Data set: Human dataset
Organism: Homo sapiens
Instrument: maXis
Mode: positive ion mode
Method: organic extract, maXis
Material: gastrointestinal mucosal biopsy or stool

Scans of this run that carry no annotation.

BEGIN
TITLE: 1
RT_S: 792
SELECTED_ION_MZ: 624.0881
mass/charge	norm. int. (%)
309.981	2
331.985	3
349.989	3
351.992	2
374.007	3
394.007	7
396.002	2
414.010	5
416.012	2
416.998	2
456.028	3
458.027	2
476.038	8
478.033	7
540.052	16
541.060	3
558.066	7
622.085	100
624.087	3
END

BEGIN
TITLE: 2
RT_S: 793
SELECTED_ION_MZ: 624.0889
mass/charge	norm. int. (%)
289.971	3
331.987	5
374.002	2
394.008	6
414.013	3
416.008	3
456.026	4
476.038	3
478.037	4
540.055	15
558.067	6
622.086	100
624.087	2
END

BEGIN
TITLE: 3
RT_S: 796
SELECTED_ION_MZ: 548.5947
mass/charge	norm. int. (%)
93.082	3
139.058	4
165.110	3
177.129	3
183.159	3
215.891	4
236.261	6
252.294	15
253.298	3
254.292	4
261.983	3
264.295	100
265.296	20
282.188	4
282.305	18
283.314	6
284.333	3
334.205	3
401.101	3
494.055	3
545.430	4
546.421	4
END

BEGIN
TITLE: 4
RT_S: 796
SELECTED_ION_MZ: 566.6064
mass/charge	norm. int. (%)
236.263	7
252.295	15
253.298	3
264.297	100
265.300	23
266.303	2
282.308	22
283.312	4
284.326	2
548.596	4
END

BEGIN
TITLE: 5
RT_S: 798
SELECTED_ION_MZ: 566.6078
mass/charge	norm. int. (%)
224.263	2
236.262	17
237.267	4
252.295	16
253.296	3
254.275	4
264.297	100
265.299	20
266.303	3
282.309	19
283.313	4
284.324	3
530.584	2
548.595	4
END

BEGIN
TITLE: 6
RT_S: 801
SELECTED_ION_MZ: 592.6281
mass/charge	norm. int. (%)
96.092	5
181.099	3
200.931	3
208.223	3
224.260	3
225.202	3
250.280	15
251.283	6
252.298	3
262.281	100
263.283	37
263.321	4
264.295	5
264.755	3
273.117	3
280.294	18
280.331	3
281.298	5
282.308	4
283.322	3
546.487	3
574.617	6
END

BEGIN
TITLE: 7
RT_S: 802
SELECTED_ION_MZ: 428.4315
mass/charge	norm. int. (%)
135.132	7
157.117	5
207.187	6
215.130	7
227.028	6
231.190	7
234.170	5
246.209	5
299.218	7
315.223	5
317.394	7
328.226	6
338.375	7
339.379	5
355.219	7
372.332	5
382.348	5
389.248	5
396.327	5
413.413	5
426.342	6
428.432	100
END

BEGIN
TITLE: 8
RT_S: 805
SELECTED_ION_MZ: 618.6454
mass/charge	norm. int. (%)
126.008	13
236.262	20
243.136	12
254.274	13
264.293	25
289.970	23
349.992	13
351.993	15
374.003	15
392.022	16
394.012	17
414.016	12
416.012	25
456.029	14
456.098	15
476.025	16
476.048	18
478.038	73
530.516	13
538.065	12
540.060	100
558.073	41
END

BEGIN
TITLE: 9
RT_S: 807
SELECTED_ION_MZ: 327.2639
mass/charge	norm. int. (%)
116.998	10
207.145	10
210.078	8
215.179	11
215.906	9
220.888	9
225.142	12
230.163	8
232.882	10
233.942	11
244.910	15
246.134	9
254.268	8
256.301	12
263.921	9
279.088	10
279.201	8
279.294	11
282.302	11
284.320	9
285.175	12
327.262	100
END

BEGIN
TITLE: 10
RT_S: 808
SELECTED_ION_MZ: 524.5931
mass/charge	norm. int. (%)
89.051	9
111.128	10
153.185	8
165.182	6
237.203	8
250.277	8
252.291	6
256.290	41
257.295	18
258.837	6
264.228	6
268.327	100
269.330	19
270.182	7
279.195	7
286.338	7
343.198	7
441.876	7
463.402	9
464.146	10
506.580	25
507.575	10
END

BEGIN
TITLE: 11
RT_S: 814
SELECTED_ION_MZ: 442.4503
mass/charge	norm. int. (%)
113.075	5
143.027	6
176.171	5
258.218	6
277.136	7
285.243	8
287.898	7
294.093	6
304.333	7
312.147	6
317.182	5
327.259	7
331.371	8
358.306	5
361.209	6
380.416	8
393.377	6
393.985	8
394.450	7
424.502	5
425.247	5
442.447	100
END

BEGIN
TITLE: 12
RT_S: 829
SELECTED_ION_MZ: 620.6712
mass/charge	norm. int. (%)
208.989	19
224.262	21
236.267	34
237.288	20
262.290	69
263.285	23
280.296	25
289.980	27
292.954	19
311.033	19
331.989	17
339.375	20
370.998	19
416.012	20
456.042	34
459.026	22
476.057	25
477.056	23
478.044	17
540.065	100
558.086	41
603.666	19
END
